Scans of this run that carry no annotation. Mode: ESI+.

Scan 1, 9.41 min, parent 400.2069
70.0682;0.399
72.0858;0.122
86.0968;0.218
112.0385;0.115
116.0681;0.126
144.1001;0.959
154.0851;0.289
157.1320;0.271
158.1385;0.249
185.1232;0.098
186.1347;0.344
241.0759;0.112
245.1121;1.000
257.1798;0.405
257.1930;0.217
267.1648;0.118
285.1856;0.152
285.1928;0.122
336.0828;0.099
382.1153;0.141
382.2160;0.106
400.2097;0.252

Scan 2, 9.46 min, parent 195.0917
63.0213;0.102
65.0388;0.093
80.0535;0.023
89.0325;0.024
89.0419;0.073
115.0492;0.165
115.0580;0.138
122.0849;0.198
134.0373;0.089
136.0463;0.090
140.0468;0.455
149.1043;0.031
167.0465;0.033
167.0641;0.116
167.0787;0.149
180.0207;0.034
193.0779;0.232
195.0880;1.000

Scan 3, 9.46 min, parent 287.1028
68.0548;0.052
77.0401;0.022
103.0527;0.052
115.0555;0.034
128.0488;0.047
128.0598;0.031
130.0654;0.524
132.0439;0.052
144.0919;0.024
146.0618;0.078
156.0476;0.049
158.0593;0.716
165.0579;0.025
167.0662;0.036
170.0938;0.031
178.0691;0.026
206.0783;0.023
211.0615;0.040
212.0529;0.023
213.0961;0.023
241.0957;1.000
287.1048;0.027

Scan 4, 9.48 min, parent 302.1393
70.0678;0.048
79.0564;0.029
86.0981;0.042
87.0463;0.070
87.1056;0.027
116.0755;0.062
120.0710;0.031
143.1270;0.026
151.0502;0.035
152.0613;0.135
154.0599;0.049
170.0541;0.042
180.0113;0.039
180.0857;0.065
183.0675;0.184
189.1280;0.030
196.0712;0.063
197.0867;0.035
198.0901;1.000
216.0918;0.026
238.1112;0.044
284.1247;0.247

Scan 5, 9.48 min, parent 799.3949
240.1019;0.100
285.1526;0.115
311.1745;0.108
339.1563;0.128
339.1716;0.080
363.1666;0.060
386.2056;0.110
396.2000;0.063
404.2152;0.109
413.2213;0.092
426.2047;0.079
461.2320;0.150
524.2281;0.115
524.2526;0.176
560.2983;0.248
563.2467;0.066
581.2703;0.419
650.2786;0.067
668.3025;0.316
781.3254;0.073
781.3818;0.379
799.3952;1.000

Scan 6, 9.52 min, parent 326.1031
72.0837;0.040
91.0535;0.141
98.0635;0.046
113.0374;0.050
118.0650;0.135
128.0578;0.035
128.0690;0.035
146.0610;0.738
150.0476;0.038
152.1088;0.403
168.0248;0.040
174.0550;1.000
183.0930;0.147
209.0917;0.045
209.1203;0.045
214.0918;0.091
234.1145;0.071
244.0967;0.049
267.0679;0.102
308.1156;0.136
308.1849;0.055
326.1024;0.533

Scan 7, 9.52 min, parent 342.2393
70.0676;0.388
86.0984;1.000
98.0641;0.023
112.0777;0.011
115.9530;0.014
116.0717;0.691
126.0575;0.026
128.1084;0.032
156.0999;0.012
171.1843;0.018
177.0649;0.012
187.1137;0.012
192.1065;0.018
197.1303;0.028
199.0823;0.013
199.1816;0.725
227.1764;0.230
229.1555;0.098

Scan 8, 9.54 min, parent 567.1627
309.0726;0.232
335.0880;0.258
338.0773;0.292
349.0653;0.428
363.0802;0.235
365.0920;0.404
375.0714;0.307
380.0844;0.309
381.0945;0.378
392.0902;0.244
393.0942;0.611
411.1011;1.000
417.1048;0.288
429.1028;0.657
435.0999;0.257
447.1193;0.224
483.1141;0.813
501.1406;0.453
513.1297;0.956
531.1516;0.325
549.1639;0.599
567.1615;0.900

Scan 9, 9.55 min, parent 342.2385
69.0715;0.019
70.0678;0.346
86.0985;1.000
112.0809;0.020
116.0716;0.674
128.1064;0.059
140.0698;0.036
156.0937;0.019
156.1046;0.016
171.1962;0.016
187.1075;0.056
199.1811;0.722
227.1766;0.162
229.1530;0.097
310.1381;0.011
324.0775;0.011

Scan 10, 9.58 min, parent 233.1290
55.9363;0.023
65.0414;0.033
67.0545;0.017
70.0663;0.008
77.0432;0.071
81.0359;0.018
92.0493;0.039
113.9658;0.081
119.0619;0.842
131.0542;0.035
131.0624;0.157
131.0787;0.035
132.0661;0.035
145.0759;0.201
160.0382;0.077
160.9813;0.013
171.0932;0.020
187.1308;0.028
191.0762;0.056
215.1241;0.030
233.1312;1.000

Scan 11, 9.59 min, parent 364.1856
70.0678;0.024
86.1025;0.021
96.0442;0.075
98.0950;0.024
100.0772;0.031
109.0510;0.027
128.0699;0.030
136.0387;0.237
137.0574;0.027
160.0800;0.025
165.0673;0.021
167.0802;0.016
184.1352;0.055
221.1011;0.017
221.1266;1.000
249.1263;0.076
251.1338;0.018
267.1362;0.075
267.1756;0.022
269.1479;0.358
293.1387;0.046
364.1857;0.632

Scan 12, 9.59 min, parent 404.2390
58.0701;0.071
72.0844;0.140
86.0631;0.440
86.0987;0.400
91.0591;0.089
102.0556;0.146
132.0644;0.755
137.0607;0.073
148.0723;0.075
159.0872;0.156
167.0713;0.107
169.1086;0.081
185.1610;0.253
193.0879;0.086
199.1492;0.087
245.1433;1.000
255.1279;0.313
259.1466;0.100
268.1161;0.135
273.1352;0.273
273.1571;0.137
368.2458;0.079

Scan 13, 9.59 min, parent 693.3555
70.0693;0.109
115.0830;0.056
198.1159;0.061
226.1169;0.503
227.1018;0.200
240.0883;0.054
243.1432;0.167
257.1202;0.056
326.1768;0.052
326.1924;0.063
326.2201;0.052
337.1567;0.149
354.1724;0.981
381.1768;0.068
407.2304;0.088
423.2362;0.083
443.2480;0.049
450.2189;0.074
452.2164;0.185
467.2578;0.207
469.2352;1.000
578.2881;0.793

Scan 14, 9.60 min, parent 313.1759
55.0571;0.191
70.0671;0.479
71.0532;0.196
72.0823;1.000
96.0438;0.080
99.0445;0.347
116.0690;0.991
124.1096;0.084
152.1067;0.679
154.0464;0.109
168.0968;0.097
170.1181;0.367
180.1088;0.067
182.0420;0.118
192.1368;0.070
196.0909;0.158
198.1068;0.106
200.0499;0.071
241.0985;0.078
245.1076;0.078
267.1160;0.123
295.1274;0.172

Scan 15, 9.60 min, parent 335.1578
120.0786;0.067
138.0518;0.048
138.0587;0.060
146.0987;0.087
149.0207;0.063
152.1240;0.051
167.0730;0.053
175.0877;0.041
183.0851;0.056
187.0781;0.042
190.0844;0.057
192.1035;0.071
220.1075;0.046
233.1137;0.078
238.1051;0.741
243.0847;0.096
263.1249;0.067
275.0969;0.051
276.1137;0.051
289.1291;0.157
317.1510;0.073
335.1542;1.000

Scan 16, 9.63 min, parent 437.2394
70.0683;0.288
84.0452;0.021
86.0975;0.045
116.0728;0.095
120.0802;0.025
144.0986;0.042
187.1093;0.039
195.1070;0.021
197.1318;0.080
213.1230;1.000
239.1423;0.035
241.1531;0.054
244.1298;0.041
322.1728;0.047
322.1915;0.022
338.2037;0.055
347.1315;0.032
391.2016;0.022
401.1462;0.022
419.1707;0.043
419.2181;0.046
437.2401;0.090

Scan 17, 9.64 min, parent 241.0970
125.0360;0.028
127.0568;0.025
139.0562;0.032
141.0683;0.046
143.0766;0.021
151.0528;0.040
152.0484;0.022
153.0590;0.042
154.0656;0.216
155.0726;0.210
166.0643;0.149
167.0738;0.700
168.0796;1.000
178.0630;0.095
179.0564;0.083
179.0688;0.048
180.0669;0.113
193.0848;0.029
195.0909;0.787
213.1086;0.026
223.0864;0.108
241.0998;0.090

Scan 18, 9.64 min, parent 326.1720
70.0671;0.438
72.0846;0.063
84.0831;0.103
119.0533;0.081
124.0444;0.083
125.0697;1.000
133.0865;0.129
146.0621;0.180
152.1066;0.184
153.0638;0.508
163.0888;0.072
183.0979;0.935
195.0716;0.782
195.0835;0.547
197.9887;0.105
208.0889;0.269
224.1010;0.168
231.1034;0.170
248.1273;0.176
280.1478;0.188
294.1052;0.192
308.1206;0.262

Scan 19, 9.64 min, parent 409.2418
72.0846;0.155
93.0676;0.176
141.0470;0.217
147.0432;0.332
162.0718;0.175
181.0637;0.185
187.0660;0.187
192.1124;0.190
197.0862;0.706
225.1170;0.240
235.1241;0.210
240.0664;0.212
250.1644;0.506
264.1638;0.408
275.1273;0.227
292.1975;0.156
296.1644;0.393
310.1735;1.000
310.1843;0.403
338.1934;0.420
391.1086;0.361
391.2070;0.271

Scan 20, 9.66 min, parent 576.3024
70.0684;0.047
116.0682;0.031
136.0775;0.090
183.1486;0.048
203.1031;0.051
211.1502;0.052
233.1335;0.048
261.1247;0.121
298.1640;0.050
298.1779;0.042
305.1379;0.031
374.1927;0.073
374.2196;0.038
413.2395;0.038
433.2561;0.068
443.1886;0.038
443.2290;0.031
461.1863;0.030
461.2185;0.063
461.2385;0.119
558.2830;0.042
576.2982;1.000

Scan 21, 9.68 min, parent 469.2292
70.0676;0.430
84.0436;0.244
86.1008;0.189
102.0566;0.216
116.0694;0.383
129.0646;0.223
182.0918;0.216
197.1277;0.398
212.0840;0.182
224.0810;0.240
225.1181;0.214
227.1015;0.671
240.0957;0.166
245.1121;1.000
295.0900;0.122
326.1784;0.129
352.1536;0.100
353.1832;0.134
354.1583;0.235
354.1798;0.369
439.1410;0.112
469.2260;0.926

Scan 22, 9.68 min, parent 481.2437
70.0673;0.317
71.0704;0.097
129.0660;0.052
136.0778;0.161
144.1040;0.621
145.1050;0.305
152.0702;0.198
176.0749;0.122
199.1085;0.065
207.1127;0.198
235.1275;0.352
241.1552;0.803
242.1583;1.000
268.1093;0.075
282.1839;0.174
337.1420;0.042
340.1117;0.085
361.1404;0.044
378.1258;0.089
461.1940;0.099
463.2556;0.247
481.2441;0.377

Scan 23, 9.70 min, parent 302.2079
69.0715;0.141
84.0470;0.037
86.0979;1.000
88.0417;0.040
105.0706;0.025
132.1025;0.130
143.1187;0.262
144.1013;0.022
145.1031;0.031
158.1217;0.049
171.1133;0.158
189.1231;0.172
198.0919;0.046
210.1315;0.068
227.1396;0.025
228.1418;0.103
238.1283;0.098
256.0887;0.031
256.1348;0.034
284.1275;0.041
284.1399;0.025
285.0956;0.022

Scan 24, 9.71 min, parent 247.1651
55.0558;0.016
56.0540;0.016
56.9685;0.033
57.0591;0.017
60.0479;0.324
69.0716;0.136
70.0680;0.064
86.0975;1.000
87.0578;0.056
91.0527;0.021
103.0552;0.022
105.0664;0.022
110.0948;0.034
115.0818;0.047
128.1101;0.149
151.0441;0.040
155.0647;0.061
155.1168;0.082
160.1331;0.442
162.0825;0.042
173.1265;0.545
201.0987;0.031

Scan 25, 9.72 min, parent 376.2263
69.0728;0.109
86.0979;1.000
103.0573;0.023
120.0782;0.056
133.0336;0.044
136.0719;0.038
150.0588;0.103
163.1038;0.042
181.0614;0.039
199.0787;0.081
199.1811;0.834
211.0779;0.059
217.1168;0.043
227.1744;0.285
228.0806;0.036
232.1526;0.022
243.0980;0.037
263.1382;0.195
286.1069;0.025
295.0736;0.025
323.0972;0.076
358.1361;0.042

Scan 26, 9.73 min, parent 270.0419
56.9459;0.057
72.9404;0.061
82.9591;0.061
83.0473;0.024
110.9556;0.028
110.9883;0.075
119.0458;0.039
124.9655;0.030
134.9880;0.062
136.9691;0.078
138.9791;0.063
154.9793;0.044
162.9832;0.102
165.0020;0.034
192.9883;0.031
193.0011;0.148
208.0505;0.026
211.0050;1.000
224.1530;0.066
228.9958;0.040
229.0173;0.347
252.1204;0.042

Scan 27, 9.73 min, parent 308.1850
70.0681;0.103
103.0536;0.211
115.0575;0.145
117.0689;0.173
121.0668;0.169
123.0433;0.109
131.0486;0.574
137.0574;0.173
145.0647;0.311
147.0417;0.194
149.0589;0.875
157.0645;0.154
160.0822;0.093
163.0788;0.322
173.0571;0.219
175.0757;0.203
177.0581;0.123
255.1340;0.118
273.1531;0.122
290.1773;0.208
291.1641;0.094
308.1820;1.000

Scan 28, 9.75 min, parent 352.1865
70.0669;1.000
84.0456;0.228
86.0970;0.019
120.0725;0.024
120.0772;0.020
144.1008;0.926
161.0833;0.028
163.0821;0.023
167.0730;0.019
181.0959;0.731
191.0818;0.048
203.0687;0.021
209.0904;0.312
210.0928;0.021
241.1479;0.034
260.1320;0.068
260.1550;0.024
288.1252;0.031
288.1503;0.019
334.1497;0.070
334.1735;0.063
337.1081;0.020

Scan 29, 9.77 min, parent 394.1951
70.0678;0.074
84.0805;0.184
120.0801;0.198
130.0851;0.938
166.0897;0.147
178.0536;0.062
184.0535;0.063
201.1243;0.073
229.1265;0.141
235.0907;0.063
237.1237;0.080
241.0932;0.048
248.1308;0.081
250.1668;0.082
251.1287;0.049
251.1399;0.106
287.1429;0.053
295.1567;0.053
297.1493;0.407
306.1142;0.081
335.1639;0.076
394.1944;1.000

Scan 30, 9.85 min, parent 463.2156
70.0639;0.026
136.0731;0.052
138.0524;0.016
155.1205;0.017
169.0889;0.056
190.0515;0.019
207.0338;0.020
207.1097;0.020
209.0572;0.020
235.1102;0.032
253.0814;0.066
299.1432;0.048
304.1330;0.072
320.1566;0.025
348.1506;0.070
361.0908;0.026
366.1666;0.196
417.1534;0.028
417.2318;0.021
419.1969;0.028
445.1859;0.022
463.2124;1.000

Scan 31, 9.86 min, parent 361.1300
86.0988;0.276
107.0525;0.237
121.0623;0.267
131.0476;0.263
144.0992;0.259
145.1057;0.309
149.0546;0.231
151.0745;0.265
158.0599;0.204
165.0757;0.451
167.0670;0.766
177.0554;0.359
181.0633;0.327
183.0794;0.329
195.0706;0.189
201.1227;0.191
202.1267;0.192
214.1182;0.197
218.0750;0.199
283.0949;0.590
315.1148;0.336
343.1164;1.000

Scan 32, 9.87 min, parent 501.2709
70.0703;0.143
86.1042;0.159
97.0647;0.295
166.1169;0.524
167.0867;0.166
168.0787;0.167
171.1121;0.224
175.1136;0.227
194.1177;0.418
201.0497;0.182
201.1297;0.182
266.0887;0.279
283.0999;0.144
292.1722;0.220
299.1851;1.000
301.1719;0.149
386.2258;0.168
395.2362;0.341
406.2228;0.432
465.2137;0.277
481.2372;0.376
483.1959;0.376

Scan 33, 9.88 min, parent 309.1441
69.0720;0.075
70.0678;0.088
81.0334;0.068
86.0948;0.042
89.0393;0.185
96.0480;0.103
116.0689;0.049
117.0314;0.212
117.0722;0.065
138.0583;0.177
145.0287;0.748
149.0572;0.230
169.0591;0.059
177.0538;1.000
178.0417;0.080
182.0859;0.081
219.1230;0.045
221.1241;0.292
222.1037;0.090
263.1880;0.073
267.1213;0.086
267.1415;0.197

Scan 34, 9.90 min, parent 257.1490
69.0749;0.072
70.0668;0.840
85.0429;0.071
114.0894;0.154
116.0702;1.000
120.0770;0.169
140.0438;0.091
151.0415;0.272
158.1008;0.073
167.0617;0.099
168.0651;0.125
169.0839;0.100
181.0791;0.078
183.0940;0.156
194.0982;0.107
195.0911;0.618
196.0953;0.310
209.1143;0.195
211.0914;0.084
239.0443;0.089
239.1184;0.506
239.1447;0.089

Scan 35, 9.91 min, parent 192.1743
53.0418;0.017
72.9367;0.018
91.0582;0.020
106.0635;0.073
117.0532;0.017
118.0639;0.023
120.0773;0.029
130.0620;0.012
133.0828;0.015
133.0902;0.057
134.0947;0.513
136.0737;0.012
146.1001;0.019
150.0936;0.019
150.1279;0.026
160.1120;0.578
161.1168;0.231
176.1406;1.000
177.1410;0.014
177.1508;0.080
177.1601;0.014
192.1715;0.302

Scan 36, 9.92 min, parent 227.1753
65.0412;0.099
78.0471;0.181
84.0444;0.113
91.0532;0.156
97.9867;0.122
97.9942;0.243
103.0603;0.083
113.9629;0.087
120.0784;0.359
123.0458;0.250
124.0155;0.137
131.0881;0.187
135.0811;0.095
149.0993;0.150
153.1319;0.101
153.1441;0.101
154.0571;0.203
154.0733;0.102
167.0719;1.000
175.0371;0.108
181.0806;0.854
202.0523;0.465

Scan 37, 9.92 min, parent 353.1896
70.0669;1.000
71.0695;0.432
84.0439;0.339
120.0821;0.168
144.1000;0.510
144.1086;0.104
145.1071;0.500
166.0859;0.113
178.0937;0.146
181.0934;0.352
182.1031;0.427
189.0239;0.105
203.1175;0.467
209.1007;0.332
210.0959;0.539
217.0175;0.145
253.1118;0.348
254.1273;0.331
265.1389;0.178
307.1801;0.287
309.1261;0.115
335.1930;0.500

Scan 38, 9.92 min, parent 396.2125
70.0681;0.027
72.0815;0.038
96.0463;0.106
136.0410;0.068
149.0586;0.032
153.0535;0.051
155.1167;0.038
156.1026;0.059
164.0745;0.055
177.0561;0.040
219.1293;0.048
237.1259;0.096
251.1293;0.041
251.1460;0.086
253.1521;0.048
283.1309;0.055
295.1047;0.074
324.1773;0.031
352.1840;0.032
378.1315;0.050
378.1501;0.050
396.2133;1.000

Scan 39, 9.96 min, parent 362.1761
55.0560;0.016
70.0676;0.955
72.0822;0.117
103.0555;0.012
120.0802;0.078
138.0516;0.130
152.0336;0.020
166.0872;0.098
169.1340;1.000
197.1302;0.376
219.1124;0.033
219.1606;0.013
247.1030;0.042
258.1151;0.012
265.1184;0.166
265.1494;0.089
265.1644;0.016
316.0562;0.013
334.1595;0.013
344.1907;0.015
344.2039;0.025
362.1714;0.989

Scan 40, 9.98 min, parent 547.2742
70.0684;0.175
84.0463;0.060
86.0991;0.043
116.0716;0.855
120.0784;0.046
129.0628;0.052
132.0807;0.030
178.0873;0.053
197.1268;0.379
225.1193;0.046
225.1269;0.056
245.0989;0.034
296.1029;0.060
339.1207;0.060
340.1850;1.000
397.1886;0.044
409.0951;0.035
439.1217;0.037
450.2668;0.037
501.1808;0.029
529.1986;0.116
547.2796;0.128

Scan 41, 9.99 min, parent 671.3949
86.0980;0.090
128.1073;0.057
173.1280;1.000
183.1122;0.070
186.0856;0.091
201.1233;0.767
211.1084;0.059
285.1557;0.159
295.1090;0.057
313.1147;0.047
332.1303;0.092
332.2164;0.881
396.1864;0.227
453.1969;0.130
453.2174;0.084
461.2400;0.081
505.2119;0.071
522.2343;0.108
540.2510;0.131
635.3066;0.075
653.2967;0.076
653.3315;0.172

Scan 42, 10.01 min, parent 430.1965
120.0796;0.449
134.0660;0.262
135.0682;0.296
136.0753;1.000
148.0791;0.206
166.0865;0.474
171.0962;0.166
177.0549;0.151
186.0974;0.270
188.1244;0.349
192.1035;0.956
230.0747;0.257
230.0961;0.257
237.1258;0.694
249.1199;0.268
251.0493;0.336
267.1318;0.554
271.1148;0.349
297.0618;0.195
317.1022;0.151
342.2022;0.209
412.1473;0.459

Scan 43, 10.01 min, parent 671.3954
173.1282;1.000
183.1107;0.055
186.0886;0.066
195.1170;0.049
201.1222;0.701
211.1122;0.067
285.1534;0.082
295.1019;0.093
332.1324;0.079
332.1875;0.103
332.2200;0.726
362.1674;0.092
393.3000;0.053
396.2001;0.143
453.1938;0.080
453.2188;0.091
461.2304;0.058
522.2458;0.080
540.2255;0.144
540.2490;0.050
653.3062;0.055
653.3314;0.131

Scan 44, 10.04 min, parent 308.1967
93.0587;0.036
96.0454;0.024
114.0991;0.039
122.0805;0.082
130.0618;0.084
130.0731;0.028
137.1074;0.201
148.1117;0.045
149.1046;0.353
150.1124;0.105
168.0815;0.064
172.0836;0.048
174.0544;0.032
177.1034;0.311
195.0860;0.060
195.1198;0.034
201.0686;0.035
220.0912;0.073
262.0741;0.060
262.1914;1.000
263.1548;0.080
280.1844;0.041

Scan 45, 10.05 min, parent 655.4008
86.0967;0.153
116.0682;0.057
132.1023;0.028
136.0794;0.022
157.1338;0.823
185.1278;0.991
245.1889;0.082
247.1379;0.020
253.1936;0.020
298.2109;0.055
315.2213;0.034
316.2207;1.000
319.1422;0.023
338.1974;0.047
339.1965;0.038
340.1792;0.035
340.1948;0.023
363.1767;0.024
382.1513;0.025
637.1959;0.032
637.2618;0.080
655.3933;0.146

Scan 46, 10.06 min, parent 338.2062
70.0679;0.053
86.0973;0.020
108.0835;0.015
110.0970;0.030
126.0549;0.032
138.0677;0.017
145.0795;0.017
154.0809;0.101
154.0909;0.018
167.1112;0.018
174.0636;0.019
179.0827;0.028
193.0975;0.029
207.1148;0.041
217.0034;0.021
218.0837;0.042
225.1213;0.479
235.1294;0.022
311.0568;0.037
320.0932;0.051
320.1285;0.025
338.2019;1.000

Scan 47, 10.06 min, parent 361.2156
69.0718;0.108
70.0702;0.090
72.0852;0.174
86.0979;1.000
87.0998;0.246
116.0692;0.070
157.1314;0.095
187.1166;0.089
197.0575;0.091
198.1276;0.061
203.1406;0.261
211.1086;0.063
217.1364;0.064
223.0889;0.081
225.0917;0.146
229.1283;0.065
230.1356;0.065
241.0787;0.067
247.1111;0.068
317.1433;0.134
343.2273;0.060
344.1143;0.060

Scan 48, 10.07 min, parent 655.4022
72.0821;0.030
86.0983;0.227
116.0736;0.023
132.0997;0.052
157.1326;0.998
185.1273;1.000
203.1385;0.053
245.1843;0.087
315.2180;0.021
316.1714;0.028
316.2240;0.943
321.0964;0.050
340.1556;0.029
340.1850;0.077
362.1705;0.045
363.1725;0.023
366.1889;0.060
394.1874;0.031
619.2460;0.029
637.2329;0.030
637.2684;0.030
655.3983;0.323

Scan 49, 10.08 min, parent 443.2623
70.0667;0.549
72.0840;0.410
86.0976;0.633
116.0731;0.315
144.1025;1.000
183.1405;0.241
187.1107;0.295
187.1212;0.348
199.1845;0.287
206.1183;0.201
214.1194;0.372
215.1103;0.541
215.1306;0.391
227.1794;0.364
229.1472;0.519
293.1477;0.261
300.2004;0.220
300.2208;0.352
328.1968;0.552
367.1444;0.195
425.2681;0.262
443.2651;0.990

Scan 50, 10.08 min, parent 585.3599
70.0681;0.072
86.0982;0.049
116.0717;0.214
155.0818;0.258
197.1266;0.069
198.1306;0.056
240.1603;0.062
246.1187;0.061
268.1664;0.229
272.1606;0.062
340.1847;0.118
340.1987;0.052
341.0967;0.048
341.1778;0.069
341.1939;0.135
362.1723;0.049
387.2220;1.000
438.2970;0.049
466.3013;0.122
513.2410;0.070
567.2607;0.055
585.3529;0.162

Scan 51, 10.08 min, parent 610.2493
73.0474;0.071
91.0546;0.059
116.0721;0.199
136.0756;1.000
147.0633;0.047
221.0774;0.092
266.9996;0.097
279.1349;0.107
281.0477;0.124
299.1304;0.062
327.1351;0.078
332.1271;0.043
355.0715;0.340
362.1624;0.086
400.9880;0.153
415.0208;0.058
467.1967;0.522
495.1881;0.411
495.2352;0.042
513.2592;0.081
566.3425;0.057
592.2253;0.058

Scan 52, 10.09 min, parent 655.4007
86.0975;0.112
116.0736;0.044
157.0643;0.019
157.1337;0.678
185.1279;0.732
203.1442;0.073
245.1872;0.065
298.2072;0.053
307.1231;0.018
316.2229;1.000
338.1286;0.047
340.1922;0.019
347.1225;0.072
362.1719;0.078
411.1013;0.031
486.1444;0.023
490.1870;0.034
556.3257;0.036
583.2733;0.025
637.1967;0.026
637.2278;0.104
655.3961;0.291

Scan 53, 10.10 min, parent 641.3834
69.0735;0.028
86.0983;0.171
116.0719;0.013
132.1004;0.067
143.1153;0.076
171.1126;0.231
189.1228;0.171
213.1189;0.021
257.1825;0.076
284.2055;0.039
299.0462;0.013
300.1515;0.032
301.2443;0.026
302.2055;1.000
327.0937;0.013
340.1974;0.031
351.1332;0.055
362.1628;0.014
396.1297;0.019
397.1808;0.065
623.2664;0.079
641.3901;0.012

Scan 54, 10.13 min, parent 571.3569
86.0999;0.400
116.0688;0.149
116.0743;0.427
213.1140;0.303
222.0575;0.258
222.0838;0.155
231.1678;1.000
232.1617;0.237
232.1772;0.422
232.1924;0.158
245.1142;0.379
245.1347;0.621
246.1440;0.163
249.1154;0.164
299.1464;0.359
327.0683;0.188
341.2083;0.128
361.1472;0.263
535.1583;0.240
553.1508;0.407
553.1920;0.488
553.3616;0.244

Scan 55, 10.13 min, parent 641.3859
86.0984;0.171
116.0757;0.025
132.1003;0.075
143.1187;0.063
171.1126;0.248
189.1251;0.170
212.0870;0.012
213.1190;0.021
233.1343;0.017
257.1927;0.055
284.2041;0.014
302.1476;0.040
302.2068;1.000
317.0620;0.015
340.1843;0.047
526.2504;0.020
545.1837;0.027
597.2399;0.021
597.2817;0.028
623.2285;0.057
623.2901;0.014
641.3917;0.032

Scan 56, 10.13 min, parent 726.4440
86.0970;0.313
116.0677;0.240
185.1248;0.353
201.1208;0.244
203.1356;0.427
213.1204;0.229
302.2094;1.000
387.1566;0.350
387.1890;0.188
387.2451;0.364
387.2620;0.783
424.1151;0.315
425.2385;0.864
425.2719;0.245
447.2206;0.162
448.1552;0.162
465.1180;0.165
465.1991;0.192
545.2146;0.208
690.2280;0.201
708.2211;0.764
708.3576;0.255

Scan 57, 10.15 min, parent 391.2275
57.0726;0.024
70.0679;0.020
71.0882;0.019
72.0435;0.024
86.0985;0.059
87.0989;0.043
118.0502;0.055
121.0247;0.027
121.0360;0.024
145.0555;0.030
149.0237;1.000
167.0294;0.109
172.0724;0.016
178.0832;0.016
226.1093;0.024
231.1311;0.152
232.1344;0.104
232.1451;0.031
243.0494;0.019
248.1758;0.028
275.1039;0.020
345.1086;0.030

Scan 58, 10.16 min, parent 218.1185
55.0579;0.174
70.0672;0.098
84.0858;0.250
86.0931;0.073
117.0683;0.085
131.0746;0.312
134.1019;0.121
144.0830;0.219
145.0895;0.204
156.1047;0.114
160.1081;0.396
160.1172;0.066
161.1209;0.099
162.1319;0.133
174.0934;0.069
175.0967;0.173
188.1107;0.143
189.1092;0.610
190.0902;0.072
200.1196;0.111
200.1299;0.554
218.1177;1.000

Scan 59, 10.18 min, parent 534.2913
70.0679;0.320
91.0571;0.129
136.0769;0.386
141.0986;0.328
169.0948;0.798
207.1133;0.152
235.1068;0.139
240.1352;1.000
255.1396;0.180
295.1637;0.194
323.0972;0.108
353.1655;0.198
366.2015;0.418
375.1960;0.408
375.2182;0.160
403.1971;0.620
419.1722;0.123
421.2001;0.185
493.0826;0.134
516.2085;0.137
516.2598;0.137
517.1196;0.137

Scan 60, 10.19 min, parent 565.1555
213.1185;0.349
295.0629;0.443
307.0599;0.482
325.0719;0.627
337.0655;0.594
349.0766;0.324
379.0760;1.000
391.0797;0.582
427.0858;0.372
433.0695;0.612
439.1094;0.327
445.1018;0.393
451.1068;0.459
457.1059;0.449
469.1165;0.390
481.1089;0.696
511.1284;0.516
529.1317;0.497
545.2004;0.393
547.1356;0.588
547.1591;0.393
565.1614;0.582

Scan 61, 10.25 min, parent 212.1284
55.0578;0.274
69.0722;0.107
70.0672;0.277
78.0447;0.033
86.0929;0.137
94.0260;0.394
99.0429;0.257
108.0439;0.077
112.0373;0.352
112.0461;0.117
120.0864;0.121
134.8915;0.129
166.0849;1.000
184.1579;0.201

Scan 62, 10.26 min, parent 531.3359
86.0972;0.264
132.1105;0.064
143.1163;1.000
144.1050;0.167
161.0769;0.071
171.1120;0.579
183.0812;0.075
204.1030;0.089
215.0898;0.061
225.0949;0.167
243.1747;0.065
253.1246;0.100
261.1472;0.112
267.0909;0.091
271.1644;0.069
284.1896;0.141
298.1707;0.144
302.1318;0.230
302.2028;0.951
316.1940;0.099
338.1855;0.102
513.2526;0.126

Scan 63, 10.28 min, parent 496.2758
55.0589;0.069
70.0680;0.170
72.0819;0.250
84.0459;0.168
86.0983;0.518
175.1087;0.384
181.0968;0.492
185.1658;0.527
209.0891;0.409
213.1234;0.167
213.1573;0.324
288.1726;0.063
288.1900;0.278
294.1803;0.385
322.1729;0.155
322.1888;0.155
393.2452;1.000
421.2259;0.233
421.2427;0.397
421.2634;0.121
478.2477;0.061
496.2724;0.411

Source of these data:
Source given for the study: vinegar
MS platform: Agilent 5977B,  TripleTOF5600
Material: commercial vinegar
Data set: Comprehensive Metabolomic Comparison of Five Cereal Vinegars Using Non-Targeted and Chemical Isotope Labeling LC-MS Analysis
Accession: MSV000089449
